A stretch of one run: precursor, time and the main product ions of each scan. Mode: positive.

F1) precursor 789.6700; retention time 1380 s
1) 184.0179 100
2) 184.9670 19
3) 185.9834 4
4) 770.6462 12
5) 771.6392 6

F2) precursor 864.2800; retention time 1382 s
1) 184.0726 4
2) 207.0682 2
3) 223.0634 3
4) 237.0788 100
5) 238.0792 25
6) 239.0751 24
7) 311.0973 4

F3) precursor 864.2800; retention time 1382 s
1) 207.0563 6
2) 237.0741 100
3) 238.0489 31
4) 239.0629 29
5) 311.1104 11
6) 312.2396 5
7) 313.1683 5
8) 355.1429 6
9) 371.0508 6
10) 373.1134 5

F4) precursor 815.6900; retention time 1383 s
1) 184.0317 100
2) 185.0315 28
3) 186.0310 9
4) 797.6097 23

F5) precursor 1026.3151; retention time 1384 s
1) 237.0781 16
2) 311.0912 2
3) 681.1223 3
4) 755.1994 7
5) 976.2664 14
6) 977.1629 100

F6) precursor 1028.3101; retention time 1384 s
1) 163.0600 5
2) 207.0678 5
3) 223.0634 5
4) 237.0788 100
5) 238.0794 23
6) 239.0753 16
7) 311.0966 5

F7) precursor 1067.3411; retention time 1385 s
1) 593.0151 4
2) 625.5632 3
3) 956.6110 12
4) 979.8760 7
5) 1008.6180 4
6) 1011.6503 15
7) 1012.5856 100
8) 1050.0140 6

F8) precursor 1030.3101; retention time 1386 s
1) 163.0602 6
2) 207.0677 6
3) 223.0634 5
4) 225.0442 4
5) 237.0787 100
6) 238.0795 41
7) 239.0750 46
8) 240.0760 8
9) 311.0979 4
10) 313.0935 3

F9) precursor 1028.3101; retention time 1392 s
1) 163.0593 6
2) 207.0687 4
3) 223.0619 4
4) 237.0789 100
5) 238.0796 20
6) 239.0753 15
7) 311.0962 3
8) 445.7630 2
9) 635.9867 2
10) 938.1337 2

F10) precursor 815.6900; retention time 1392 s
1) 184.0204 100
2) 185.0137 28
3) 186.0118 8
4) 797.6105 19

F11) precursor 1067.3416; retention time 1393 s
1) 104.9538 6
2) 399.8077 6
3) 464.9918 6
4) 503.8076 6
5) 576.3892 5
6) 657.8396 6
7) 900.4656 14
8) 955.5052 15
9) 956.5203 100
10) 1012.5693 13

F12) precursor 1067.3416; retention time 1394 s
1) 955.5289 7
2) 956.4724 19
3) 1011.5144 31
4) 1012.4852 100
5) 1013.3866 2

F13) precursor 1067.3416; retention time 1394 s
1) 843.3895 3
2) 899.4521 19
3) 955.5161 100
4) 1011.5795 12

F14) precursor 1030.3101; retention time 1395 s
1) 237.0791 100
2) 238.0800 38
3) 239.0757 40
4) 240.0774 5
5) 278.3163 4
6) 455.9893 4
7) 705.0784 4
8) 759.5124 4
9) 769.6151 4
10) 776.9042 3

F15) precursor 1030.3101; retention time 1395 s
1) 237.0660 8
2) 238.0869 6
3) 239.0785 5
4) 683.0438 3
5) 758.2587 3
6) 979.1811 2
7) 980.1736 13
8) 981.1721 100
9) 981.9977 3
10) 996.8893 3

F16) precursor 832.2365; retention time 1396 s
1) 147.0654 15
2) 149.0446 26
3) 221.0840 50
4) 266.9986 14
5) 281.0507 52
6) 285.0092 14
7) 299.0610 23
8) 341.0172 30
9) 355.0691 100
10) 415.0358 23

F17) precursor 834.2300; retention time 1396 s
1) 147.0652 27
2) 149.0444 47
3) 221.0838 76
4) 281.0504 72
5) 283.0475 26
6) 299.0607 28
7) 341.0168 32
8) 355.0688 100
9) 356.0695 52
10) 357.0667 70

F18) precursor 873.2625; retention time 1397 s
1) 252.0517 18
2) 600.7052 9
3) 710.2896 10
4) 757.4709 12
5) 788.8140 11
6) 813.6021 100
7) 814.4678 77
8) 843.1545 15
9) 854.5789 12
10) 856.4872 24

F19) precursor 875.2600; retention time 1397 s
1) 184.0603 14
2) 404.2575 8
3) 550.4449 21
4) 639.3719 6
5) 670.6115 7
6) 815.5594 72
7) 816.6157 100
8) 835.5931 17
9) 844.5694 20
10) 845.5261 10

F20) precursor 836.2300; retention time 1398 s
1) 149.0443 20
2) 221.0838 33
3) 281.0502 25
4) 283.0478 25
5) 355.0686 32
6) 356.0700 25
7) 357.0667 56
8) 652.5986 100
9) 653.6025 28
10) 776.5908 40

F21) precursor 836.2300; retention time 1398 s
1) 280.9793 11
2) 282.9975 12
3) 354.9768 35
4) 355.9987 34
5) 356.9871 63
6) 357.9825 27
7) 359.0536 19
8) 505.0360 9
9) 776.4777 100
10) 777.5070 44

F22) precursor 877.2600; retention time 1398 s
1) 184.0245 100
2) 537.3763 14
3) 541.0386 10
4) 554.6039 8
5) 770.3040 10
6) 789.0187 30
7) 817.6417 29
8) 818.8647 34
9) 835.6832 12
10) 858.9404 10

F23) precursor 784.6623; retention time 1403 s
1) 124.9993 4
2) 184.0728 100
3) 185.0763 5
4) 264.2680 21
5) 282.2797 3
6) 363.2870 4
7) 364.2917 6
8) 365.2957 4

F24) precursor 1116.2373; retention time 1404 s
1) 954.7632 34
2) 994.1676 43
3) 1009.6679 59
4) 1026.9115 22
5) 1028.9025 100
6) 1058.6996 36
7) 1067.9951 67
8) 1082.1642 52
9) 1098.6387 27
10) 1100.1334 56

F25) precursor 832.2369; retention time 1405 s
1) 147.0652 14
2) 149.0444 25
3) 221.0838 47
4) 266.9983 14
5) 281.0504 56
6) 285.0089 15
7) 299.0606 22
8) 341.0167 30
9) 355.0687 100
10) 415.0354 25

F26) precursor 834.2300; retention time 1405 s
1) 147.0651 33
2) 149.0443 44
3) 221.0837 67
4) 281.0500 71
5) 283.0479 31
6) 299.0612 26
7) 341.0168 30
8) 355.0686 100
9) 356.0692 49
10) 357.0668 69

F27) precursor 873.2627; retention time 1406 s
1) 601.7982 14
2) 748.7070 21
3) 789.4723 14
4) 812.7368 80
5) 813.6623 100
6) 814.6620 60
7) 816.5537 11
8) 833.0563 13
9) 850.5009 17
10) 855.5934 22

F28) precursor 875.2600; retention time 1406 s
1) 184.0355 7
2) 587.2089 6
3) 688.7150 4
4) 691.6659 4
5) 692.8673 5
6) 780.3607 7
7) 795.4831 4
8) 815.4388 100
9) 816.5856 67
10) 857.4937 8

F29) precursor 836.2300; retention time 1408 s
1) 146.9814 12
2) 184.0728 16
3) 221.0840 14
4) 283.0482 11
5) 355.0685 10
6) 357.0669 17
7) 652.5989 100
8) 653.6029 33
9) 776.5915 34
10) 777.5971 14

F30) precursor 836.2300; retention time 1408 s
1) 282.0729 3
2) 355.0827 10
3) 356.0402 12
4) 357.0636 21
5) 358.0441 9
6) 359.0469 5
7) 505.0474 5
8) 652.6636 6
9) 776.5726 100
10) 777.5755 52

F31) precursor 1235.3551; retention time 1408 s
1) 355.1167 41
2) 504.1567 57
3) 835.1925 57
4) 951.5569 26
5) 953.3316 26
6) 1185.2358 37
7) 1201.1221 100
8) 1203.1796 22
9) 1210.7886 30
10) 1220.1315 23

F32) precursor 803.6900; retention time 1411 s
1) 184.0187 100
2) 184.9595 16
3) 185.9966 3
4) 784.6811 12
5) 785.6371 6

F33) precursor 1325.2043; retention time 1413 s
1) 1187.9658 11
2) 1218.0065 3
3) 1275.8860 100
4) 1276.7449 3
5) 1291.9485 34
6) 1308.0502 6

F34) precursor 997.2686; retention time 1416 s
1) 149.0448 12
2) 163.0598 12
3) 221.0840 21
4) 237.0789 100
5) 238.0794 23
6) 239.0751 10
7) 281.0504 20
8) 282.0514 11
9) 341.0157 18
10) 355.0690 17

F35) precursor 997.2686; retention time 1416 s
1) 236.9977 100
2) 237.9991 29
3) 238.9543 27
4) 313.0789 14
5) 355.0242 19
6) 429.0232 27
7) 430.9664 16
8) 503.1335 14
9) 505.0986 16
10) 965.0074 49

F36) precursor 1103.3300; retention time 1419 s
1) 163.0599 5
2) 207.0682 6
3) 208.0672 3
4) 223.0638 7
5) 237.0789 100
6) 238.0795 36
7) 239.0751 21
8) 240.0771 4
9) 311.0961 4
10) 312.0993 3

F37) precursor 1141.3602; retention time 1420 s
1) 405.1962 21
2) 499.5356 20
3) 668.9639 19
4) 901.6530 23
5) 983.0285 18
6) 1053.1821 100
7) 1058.5387 30
8) 1110.4066 34
9) 1122.9297 19
10) 1123.8052 54

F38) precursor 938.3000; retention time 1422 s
1) 163.0602 2
2) 207.0685 3
3) 221.0837 3
4) 223.0638 3
5) 237.0789 100
6) 238.0795 22
7) 239.0753 19
8) 311.0973 4
9) 313.0953 2

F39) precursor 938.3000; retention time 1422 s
1) 207.0066 8
2) 237.0436 100
3) 237.9951 34
4) 238.9886 28
5) 311.0256 10
6) 313.0728 7
7) 355.0309 6
8) 370.9289 9
9) 373.0575 5
10) 609.0297 5

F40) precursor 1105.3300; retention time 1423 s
1) 163.0602 5
2) 207.0682 6
3) 223.0636 6
4) 237.0789 100
5) 238.0794 51
6) 239.0753 52
7) 240.0766 14
8) 241.0726 4
9) 311.0972 4
10) 313.0946 4

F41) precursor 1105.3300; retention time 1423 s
1) 236.9852 3
2) 237.9911 2
3) 239.0426 2
4) 832.1736 2
5) 833.2140 2
6) 834.1470 3
7) 1054.5581 4
8) 1056.0343 100

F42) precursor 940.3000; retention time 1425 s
1) 207.0686 4
2) 221.0839 3
3) 223.0655 3
4) 237.0789 100
5) 238.0792 43
6) 239.0754 50
7) 240.0772 8
8) 241.0723 4
9) 311.0964 5
10) 313.0949 3

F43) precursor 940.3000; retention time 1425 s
1) 206.9856 8
2) 236.9595 100
3) 237.9781 51
4) 239.0517 64
5) 240.0252 15
6) 311.0779 10
7) 312.0558 9
8) 312.9788 9
9) 371.0082 9
10) 373.1021 9

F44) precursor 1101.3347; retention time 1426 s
1) 163.0599 6
2) 207.0305 3
3) 207.0677 5
4) 221.0847 2
5) 223.0632 6
6) 237.0788 100
7) 238.0792 18
8) 239.0755 13
9) 311.0969 5

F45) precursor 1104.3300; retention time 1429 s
1) 100.9486 3
2) 207.0688 6
3) 223.0627 7
4) 237.0788 100
5) 238.0794 36
6) 239.0753 32
7) 240.0777 6
8) 311.1000 5
9) 554.1986 3
10) 769.7369 3

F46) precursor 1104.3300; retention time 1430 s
1) 237.0889 4
2) 238.0823 3
3) 239.0592 3
4) 758.7334 2
5) 833.1472 3
6) 1041.1284 3
7) 1053.5624 5
8) 1054.5304 24
9) 1055.1589 100

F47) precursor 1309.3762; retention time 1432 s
1) 299.3063 15
2) 342.1063 22
3) 355.2381 18
4) 356.1425 24
5) 429.0798 28
6) 1147.2379 17
7) 1259.8903 18
8) 1261.1616 100
9) 1275.4205 26
10) 1277.0676 15

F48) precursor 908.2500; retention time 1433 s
1) 149.0444 55
2) 221.0838 100
3) 225.0421 41
4) 281.0503 67
5) 341.0169 92
6) 342.0172 43
7) 343.0149 47
8) 355.0688 97
9) 356.0698 45
10) 357.0667 56

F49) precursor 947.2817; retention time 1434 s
1) 807.8057 62
2) 810.6879 66
3) 822.8279 38
4) 825.7476 72
5) 826.7069 57
6) 828.8065 33
7) 889.5317 51
8) 910.7326 73
9) 911.5988 100
10) 921.9229 32

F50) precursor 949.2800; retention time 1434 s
1) 430.0251 19
2) 539.3237 12
3) 837.4841 3
4) 863.6144 100
5) 864.7424 83
6) 867.5565 12
7) 890.6455 24
8) 912.5992 4
9) 934.7539 4

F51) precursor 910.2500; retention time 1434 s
1) 149.0445 68
2) 221.0837 95
3) 281.0503 56
4) 283.0473 53
5) 341.0167 67
6) 342.0174 55
7) 343.0148 100
8) 355.0689 71
9) 356.0697 61
10) 357.0668 99

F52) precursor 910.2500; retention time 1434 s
1) 342.9923 26
2) 355.0438 32
3) 356.0488 29
4) 357.0423 49
5) 358.0494 21
6) 429.0434 39
7) 430.0624 46
8) 431.0457 100
9) 432.0405 45
10) 433.0306 37

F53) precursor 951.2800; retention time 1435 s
1) 593.3741 44
2) 729.8086 42
3) 835.6620 63
4) 862.9023 65
5) 863.7795 47
6) 865.6409 53
7) 866.6778 100
8) 892.7079 73
9) 893.5967 73
10) 913.4880 43

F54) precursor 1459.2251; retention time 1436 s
1) 1161.2118 27
2) 1234.9938 36
3) 1248.7828 51
4) 1322.9097 69
5) 1336.5110 24
6) 1337.1914 92
7) 1352.9309 29
8) 1370.4999 19
9) 1372.0386 23
10) 1410.9089 100

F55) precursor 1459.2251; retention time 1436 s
1) 1233.9609 14
2) 1247.9017 31
3) 1261.9918 13
4) 1321.7981 32
5) 1335.0685 18
6) 1335.9567 100
7) 1352.0774 25
8) 1409.9767 30
9) 1424.0049 24
10) 1426.0132 12

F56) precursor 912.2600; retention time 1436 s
1) 221.0837 98
2) 223.0806 73
3) 343.0159 91
4) 357.0660 100
5) 896.1906 100
6) 897.1892 94

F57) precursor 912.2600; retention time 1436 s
1) 342.9033 29
2) 355.9863 27
3) 356.9789 58
4) 357.9739 42
5) 358.9762 38
6) 430.0113 44
7) 430.9970 100
8) 432.0008 81
9) 432.9816 91
10) 434.0010 33

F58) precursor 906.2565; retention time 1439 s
1) 149.0445 38
2) 221.0838 77
3) 225.0423 28
4) 281.0504 60
5) 299.0611 24
6) 341.0170 96
7) 355.0688 100
8) 359.0272 39
9) 400.9837 22
10) 429.0876 33

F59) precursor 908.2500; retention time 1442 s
1) 149.0445 51
2) 221.0838 100
3) 281.0508 56
4) 341.0168 73
5) 342.0177 37
6) 343.0146 47
7) 355.0688 93
8) 356.0699 42
9) 357.0672 50
10) 359.0279 35

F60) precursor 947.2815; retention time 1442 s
1) 337.3949 11
2) 429.4869 12
3) 708.3179 7
4) 815.6298 100
5) 816.6295 14
6) 837.6916 10
7) 885.2443 9
8) 905.8583 6
9) 911.3840 16
10) 920.8632 7

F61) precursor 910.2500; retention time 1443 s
1) 149.0444 74
2) 221.0836 100
3) 281.0503 50
4) 341.0173 64
5) 342.0178 47
6) 343.0147 85
7) 355.0686 62
8) 356.0697 54
9) 357.0674 94
10) 361.0250 50

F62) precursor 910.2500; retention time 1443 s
1) 342.9565 32
2) 355.0977 26
3) 356.0096 32
4) 356.9778 56
5) 358.1014 17
6) 428.9807 49
7) 430.0228 45
8) 430.9973 100
9) 431.9826 56
10) 433.0025 29

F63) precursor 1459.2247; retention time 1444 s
1) 1099.8918 18
2) 1160.8383 34
3) 1249.0521 50
4) 1322.9325 100
5) 1336.2812 32
6) 1336.9717 37
7) 1338.5864 19
8) 1390.6404 24
9) 1410.8624 75
10) 1443.0577 25

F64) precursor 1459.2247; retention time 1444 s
1) 1233.8381 21
2) 1247.9233 32
3) 1262.0135 14
4) 1322.0199 59
5) 1334.9976 12
6) 1335.9658 100
7) 1351.9304 26
8) 1410.0531 48
9) 1423.9697 15
10) 1425.9565 17

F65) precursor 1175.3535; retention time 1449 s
1) 149.0435 3
2) 163.0601 6
3) 163.8762 4
4) 207.0677 4
5) 225.0475 4
6) 237.0789 100
7) 238.0784 21
8) 239.0744 12
9) 995.2515 4
10) 1123.0137 3

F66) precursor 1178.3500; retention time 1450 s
1) 163.0596 6
2) 237.0789 100
3) 238.0796 35
4) 239.0751 27
5) 242.9205 7
6) 436.5045 6
7) 665.5825 6
8) 691.4134 6
9) 972.2845 6
10) 1061.2137 6

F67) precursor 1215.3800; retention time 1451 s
1) 831.0103 35
2) 905.2245 86
3) 960.4692 96
4) 1127.0894 30
5) 1129.9689 43
6) 1159.2330 70
7) 1160.7887 45
8) 1165.1407 100
9) 1178.9229 21
10) 1198.3888 54

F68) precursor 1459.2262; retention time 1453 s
1) 1234.8883 36
2) 1247.9176 19
3) 1248.9662 30
4) 1322.4094 28
5) 1323.1066 83
6) 1336.9384 100
7) 1353.0405 33
8) 1411.0038 87
9) 1424.8700 44
10) 1426.8982 28

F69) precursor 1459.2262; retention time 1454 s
1) 1233.8784 25
2) 1247.9413 30
3) 1321.9813 49
4) 1335.0144 17
5) 1335.9331 100
6) 1352.0176 21
7) 1409.8655 43
8) 1423.5199 11
9) 1424.1765 42
10) 1426.0033 12

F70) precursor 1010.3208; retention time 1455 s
1) 207.0052 4
2) 237.0061 100
3) 311.1005 14
4) 340.9493 6
5) 355.0944 11
6) 371.0704 8
7) 428.9648 4
8) 445.0143 5
9) 533.0297 5
10) 607.0271 5

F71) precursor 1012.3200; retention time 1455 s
1) 163.0602 2
2) 207.0681 5
3) 221.0841 4
4) 223.0634 4
5) 225.0426 2
6) 237.0788 100
7) 238.0794 23
8) 239.0753 16
9) 311.0965 4

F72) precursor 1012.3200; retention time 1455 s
1) 236.9794 100
2) 237.9738 28
3) 239.0043 24
4) 310.9748 18
5) 312.0458 5
6) 340.9572 6
7) 354.9697 7
8) 371.0417 6
9) 373.1004 5
10) 683.2057 7

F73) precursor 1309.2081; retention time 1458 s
1) 1026.8944 5
2) 1100.0096 2
3) 1100.8679 12
4) 1114.8873 5
5) 1188.1138 7
6) 1189.0139 39
7) 1276.8790 100
8) 1277.5393 3
9) 1292.8973 19

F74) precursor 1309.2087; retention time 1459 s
1) 1098.9819 3
2) 1099.9229 12
3) 1113.8491 7
4) 1186.9337 5
5) 1188.0280 42
6) 1202.1451 4
7) 1274.7736 5
8) 1275.9576 100
9) 1276.6895 3
10) 1291.9209 23

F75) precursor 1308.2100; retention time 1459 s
1) 1025.0455 4
2) 1098.9812 15
3) 1113.0872 6
4) 1186.9432 55
5) 1201.1086 4
6) 1274.9939 100
7) 1275.7311 3
8) 1291.0099 26

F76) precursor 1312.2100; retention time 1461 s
1) 1028.8481 4
2) 1100.8484 4
3) 1102.9445 12
4) 1117.0190 8
5) 1188.8889 6
6) 1190.0603 9
7) 1190.9370 41
8) 1278.8387 100
9) 1294.1547 4
10) 1295.1064 27

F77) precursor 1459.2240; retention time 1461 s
1) 1072.7987 32
2) 1159.5088 19
3) 1234.9349 50
4) 1248.8893 100
5) 1321.1034 21
6) 1322.9569 91
7) 1393.1388 22
8) 1411.0034 81
9) 1425.0381 55
10) 1426.9681 39

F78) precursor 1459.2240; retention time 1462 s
1) 1233.9060 19
2) 1247.8627 30
3) 1321.3717 11
4) 1322.0271 27
5) 1335.3218 39
6) 1336.0081 100
7) 1351.9590 34
8) 1409.9924 31
9) 1423.8932 38
10) 1426.0231 10

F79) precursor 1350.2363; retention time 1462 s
1) 727.1322 100
2) 930.0585 77
3) 1174.7593 60
4) 1181.3965 97
5) 1233.8215 88
6) 1257.5431 64
7) 1262.8827 83
8) 1301.7771 94
9) 1318.5099 93
10) 1332.6842 83

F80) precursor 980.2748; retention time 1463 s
1) 147.0653 30
2) 149.0445 49
3) 221.0839 84
4) 225.0424 31
5) 281.0505 100
6) 299.0609 39
7) 341.0170 91
8) 355.0690 72
9) 359.0275 38
10) 415.0356 37

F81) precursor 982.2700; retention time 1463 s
1) 147.0653 39
2) 149.0444 68
3) 221.0837 95
4) 225.0422 40
5) 281.0503 100
6) 282.0508 35
7) 299.0609 43
8) 341.0167 93
9) 355.0687 64
10) 359.0277 33

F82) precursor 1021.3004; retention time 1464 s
1) 660.1899 45
2) 719.3965 64
3) 766.2026 40
4) 853.7515 52
5) 905.6885 54
6) 936.6184 42
7) 962.5662 86
8) 985.3323 35
9) 995.9664 37
10) 1003.3741 100

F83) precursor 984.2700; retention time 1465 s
1) 147.0650 52
2) 149.0442 76
3) 221.0836 100
4) 281.0503 96
5) 282.0507 52
6) 283.0471 74
7) 341.0169 58
8) 342.0179 46
9) 343.0149 85
10) 357.0672 57

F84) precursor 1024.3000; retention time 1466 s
1) 360.2775 30
2) 535.0048 100
3) 881.6241 54
4) 964.2037 60
5) 989.4006 51
6) 995.6561 60
7) 1007.5050 57
8) 1009.2817 95
9) 1013.1570 21

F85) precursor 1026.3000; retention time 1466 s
1) 345.4194 12
2) 355.0139 13
3) 465.3615 35
4) 475.9238 14
5) 681.5060 21
6) 910.5052 12
7) 938.0182 23
8) 977.1439 100
9) 1008.7632 24
10) 1015.2775 16

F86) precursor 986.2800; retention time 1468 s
1) 280.9867 60
2) 281.9842 47
3) 282.9659 94
4) 356.9912 53
5) 431.0227 100
6) 432.0054 82
7) 433.0063 75
8) 505.0217 56
9) 506.0309 48
10) 507.0116 70

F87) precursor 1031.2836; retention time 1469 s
1) 402.3287 53
2) 723.6912 37
3) 750.5818 45
4) 764.4168 34
5) 973.6006 52
6) 974.7598 32
7) 990.6133 29
8) 999.7979 100
9) 1013.6038 32
10) 1014.7897 69

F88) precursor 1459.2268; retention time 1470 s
1) 1161.0291 20
2) 1249.0392 56
3) 1322.8997 32
4) 1336.5170 100
5) 1337.2830 34
6) 1411.0663 57
7) 1424.2847 27
8) 1425.1910 46
9) 1426.9502 37
10) 1443.1429 38

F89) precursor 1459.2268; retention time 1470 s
1) 1233.8801 11
2) 1247.7980 28
3) 1261.2731 7
4) 1262.0409 16
5) 1321.9221 19
6) 1335.2793 19
7) 1335.9420 100
8) 1352.0884 11
9) 1409.9520 17
10) 1423.8186 62

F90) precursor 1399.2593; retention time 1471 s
1) 1100.9685 10
2) 1174.9232 11
3) 1189.0997 29
4) 1262.9728 28
5) 1276.4055 32
6) 1277.0389 100
7) 1292.9620 32
8) 1351.0509 30
9) 1365.2280 24
10) 1367.1224 15

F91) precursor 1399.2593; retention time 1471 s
1) 1113.9695 10
2) 1173.8711 16
3) 1186.8788 10
4) 1187.9458 33
5) 1261.8846 16
6) 1275.1969 23
7) 1275.9749 100
8) 1291.9291 29
9) 1350.0817 22
10) 1363.9717 19

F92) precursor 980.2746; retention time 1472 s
1) 147.0652 34
2) 149.0445 55
3) 221.0839 91
4) 225.0423 30
5) 281.0505 100
6) 299.0609 42
7) 341.0171 94
8) 355.0690 81
9) 359.0274 36
10) 415.0356 41

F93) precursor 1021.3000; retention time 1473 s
1) 852.6429 46
2) 879.6896 61
3) 889.3017 63
4) 904.6138 47
5) 937.5490 82
6) 963.5537 100
7) 965.1478 41
8) 986.3403 33
9) 1001.5427 47
10) 1018.3760 41

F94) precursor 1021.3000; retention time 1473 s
1) 716.5718 32
2) 878.6032 76
3) 903.6348 20
4) 944.4473 35
5) 949.5766 37
6) 961.6042 52
7) 963.5104 100
8) 980.4096 31
9) 981.3597 31
10) 990.6131 31

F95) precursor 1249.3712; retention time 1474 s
1) 163.0596 6
2) 207.0315 3
3) 207.0676 8
4) 223.0630 6
5) 237.0788 100
6) 238.0791 18
7) 239.0755 11
8) 281.0532 3
9) 311.0973 4
10) 355.0679 3

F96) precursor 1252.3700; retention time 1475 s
1) 149.0447 3
2) 163.0603 5
3) 207.0675 6
4) 223.0638 7
5) 237.0788 100
6) 238.0790 34
7) 239.0750 29
8) 240.0766 5
9) 281.0526 4
10) 311.0968 6

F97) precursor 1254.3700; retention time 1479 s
1) 981.2305 4
2) 983.1080 4
3) 1203.6160 6
4) 1205.0469 100
5) 1221.0587 4

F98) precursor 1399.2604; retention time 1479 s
1) 1101.0726 12
2) 1175.0227 9
3) 1189.0743 29
4) 1262.9407 28
5) 1275.8506 24
6) 1277.0480 100
7) 1292.4020 15
8) 1293.1390 29
9) 1351.1781 27
10) 1365.1980 20

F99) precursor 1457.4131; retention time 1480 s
1) 341.0917 31
2) 429.0065 25
3) 1172.9216 15
4) 1246.9067 24
5) 1261.1248 16
6) 1334.9248 100
7) 1350.4224 14
8) 1351.1755 28
9) 1408.9504 82
10) 1423.0374 24

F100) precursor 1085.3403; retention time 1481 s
1) 207.0319 3
2) 207.0680 6
3) 221.0842 2
4) 223.0634 6
5) 225.0430 3
6) 237.0788 100
7) 238.0796 21
8) 239.0753 14
9) 281.0507 2
10) 311.0972 4

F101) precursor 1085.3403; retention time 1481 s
1) 237.0466 100
2) 238.0226 29
3) 239.1149 21
4) 281.0751 8
5) 311.1546 18
6) 312.1780 6
7) 355.0703 11
8) 371.0894 10
9) 385.1572 8
10) 458.9892 7

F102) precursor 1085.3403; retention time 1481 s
1) 237.0474 100
2) 238.0228 26
3) 281.0407 8
4) 311.1355 18
5) 312.0544 8
6) 354.9792 9
7) 371.0883 7
8) 385.0361 6
9) 445.0304 7
10) 607.1232 5

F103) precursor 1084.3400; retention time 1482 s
1) 237.0383 100
2) 311.0655 19
3) 340.9868 7
4) 355.0281 14
5) 371.0588 10
6) 385.0292 8
7) 429.0558 7
8) 459.0383 7
9) 607.0825 7
10) 681.0449 7

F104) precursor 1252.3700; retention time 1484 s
1) 980.2974 3
2) 981.2211 5
3) 1042.9584 2
4) 1130.8385 7
5) 1201.6836 4
6) 1203.0631 100
7) 1203.7479 2
8) 1218.9966 11
9) 1235.0173 2

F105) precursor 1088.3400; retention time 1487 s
1) 163.0589 4
2) 207.0306 2
3) 207.0679 4
4) 223.0623 5
5) 237.0788 100
6) 238.0792 35
7) 239.0751 35
8) 240.0763 5
9) 311.0993 3
10) 313.0930 3

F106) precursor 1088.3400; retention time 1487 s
1) 236.9619 100
2) 238.0564 24
3) 239.1591 42
4) 240.1084 9
5) 311.1744 18
6) 313.0735 13
7) 372.2221 9
8) 373.1308 18
9) 610.2711 9
10) 1055.1417 8

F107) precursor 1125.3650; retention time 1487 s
1) 916.3768 23
2) 1009.0868 27
3) 1041.6127 71
4) 1066.6456 52
5) 1067.9573 29
6) 1075.2762 40
7) 1075.8762 46
8) 1076.8464 25
9) 1107.8152 23
10) 1108.7002 100

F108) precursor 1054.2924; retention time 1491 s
1) 147.0653 35
2) 149.0446 60
3) 221.0840 99
4) 225.0424 41
5) 281.0507 100
6) 282.0508 34
7) 299.0611 40
8) 341.0172 67
9) 355.0690 92
10) 356.0696 42

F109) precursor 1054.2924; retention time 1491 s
1) 147.0652 30
2) 149.0444 46
3) 221.0838 90
4) 225.0423 36
5) 281.0504 99
6) 299.0607 42
7) 341.0168 73
8) 355.0689 100
9) 359.0275 33
10) 415.0357 33

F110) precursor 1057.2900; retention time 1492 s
1) 147.0653 44
2) 149.0444 72
3) 221.0838 100
4) 281.0504 85
5) 282.0509 49
6) 299.0603 39
7) 341.0164 59
8) 355.0686 62
9) 356.0694 51
10) 357.0666 45

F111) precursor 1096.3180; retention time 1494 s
1) 547.3361 17
2) 822.6565 36
3) 1039.8123 31
4) 1046.5583 63
5) 1056.8969 100
6) 1074.7593 15
7) 1079.6715 48
8) 1080.3804 20
9) 1082.3959 27
10) 1092.5116 40

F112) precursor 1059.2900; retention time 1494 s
1) 149.0445 64
2) 221.0838 100
3) 223.0803 50
4) 281.0503 79
5) 282.0509 52
6) 283.0475 59
7) 343.0150 54
8) 355.0690 63
9) 356.0695 57
10) 357.0670 73

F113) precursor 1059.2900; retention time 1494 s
1) 280.9572 43
2) 281.9566 28
3) 282.9469 43
4) 354.9957 71
5) 355.9902 64
6) 356.9715 100
7) 357.9893 53
8) 431.0098 44
9) 431.9866 34
10) 505.0172 33

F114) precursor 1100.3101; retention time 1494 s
1) 250.9467 18
2) 415.1339 13
3) 790.4491 12
4) 1015.7169 25
5) 1050.9744 100
6) 1051.6328 10
7) 1064.8618 36
8) 1080.5320 23
9) 1082.8018 9
10) 1086.2040 15

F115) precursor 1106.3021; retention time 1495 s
1) 641.3677 30
2) 663.4415 35
3) 762.5862 42
4) 966.6380 43
5) 989.6004 57
6) 1048.9923 46
7) 1049.6788 39
8) 1074.9955 100
9) 1076.7676 53
10) 1089.9921 55

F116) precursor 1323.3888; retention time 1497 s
1) 979.1978 3
2) 1052.1771 3
3) 1053.1710 10
4) 1274.6600 55
5) 1275.2664 100
6) 1275.8937 3

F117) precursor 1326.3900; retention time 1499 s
1) 207.0676 8
2) 223.0627 10
3) 235.9802 5
4) 237.0786 100
5) 238.0794 36
6) 239.0757 28
7) 311.0931 7
8) 453.8340 5
9) 1235.8466 6
10) 1264.0031 5

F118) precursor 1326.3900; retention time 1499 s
1) 1054.2545 4
2) 1055.2700 6
3) 1274.7371 2
4) 1276.3395 21
5) 1277.2219 100

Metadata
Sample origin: Homo sapiens
MS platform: LTQ Velos ETD
Method: LC-MS/MS lipidomics, positive mode
Clinical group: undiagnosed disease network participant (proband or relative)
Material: blood plasma
Title: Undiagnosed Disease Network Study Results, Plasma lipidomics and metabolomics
